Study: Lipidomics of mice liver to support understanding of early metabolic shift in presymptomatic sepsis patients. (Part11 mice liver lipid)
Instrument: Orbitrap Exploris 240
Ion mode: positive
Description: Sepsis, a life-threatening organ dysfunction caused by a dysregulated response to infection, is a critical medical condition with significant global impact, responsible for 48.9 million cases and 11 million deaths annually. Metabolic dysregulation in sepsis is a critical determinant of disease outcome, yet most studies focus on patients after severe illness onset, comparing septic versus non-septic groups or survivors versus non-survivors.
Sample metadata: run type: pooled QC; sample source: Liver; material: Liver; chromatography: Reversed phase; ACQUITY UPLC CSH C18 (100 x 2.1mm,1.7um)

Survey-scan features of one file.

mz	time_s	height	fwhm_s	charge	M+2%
1211.817	406	1.4e6	7	-	-
651.534	407	1.6e6	5	-	-
1176.825	407	1.6e6	6	2	-
201.896	408	1.6e6	8	-	-
790.528	408	1.5e6	8	-	-
1255.834	408	1.3e6	7	-	-
1228.322	408	2.0e6	9	1	-
1229.829	408	1.4e6	8	2	-
422.762	409	1.8e6	5	-	-
227.451	409	1.3e6	9	-	-
1222.346	409	1.2e6	3	-	-
859.539	409	1.2e6	4	2	-
1254.323	410	1.8e6	5	2	-
794.510	412	1.8e6	5	1	-
896.540	412	1.8e6	7	-	-
829.054	412	1.8e6	11	-	-
913.527	412	6.8e5	3	-	-
729.524	412	3.7e5	6	-	-
781.585	413	1.5e6	9	-	-
962.530	413	9.9e5	6	-	-
818.598	413	7.3e5	9	-	-
864.623	413	6.5e5	5	-	-
760.584	413	3.9e5	7	-	-
816.534	414	6.4e5	7	-	-
850.251	414	7.4e5	24	-	-
782.075	415	2.8e5	4	-	-
761.589	415	2.1e5	3	-	-
701.525	415	2.0e5	4	-	-
424.364	415	1.8e5	13	-	-
742.574	416	2.0e6	9	1	-
371.240	416	4.5e5	23	-	-
389.397	417	2.8e5	22	-	-
760.629	418	3.2e5	8	-	-
844.612	418	2.6e5	7	-	-
988.547	418	2.2e5	6	-	-
435.770	418	2.6e5	8	-	-
737.640	418	2.1e5	6	-	-
722.512	418	1.9e5	7	-	-
790.537	419	3.1e5	7	1	-
870.541	419	1.0e6	7	1	24
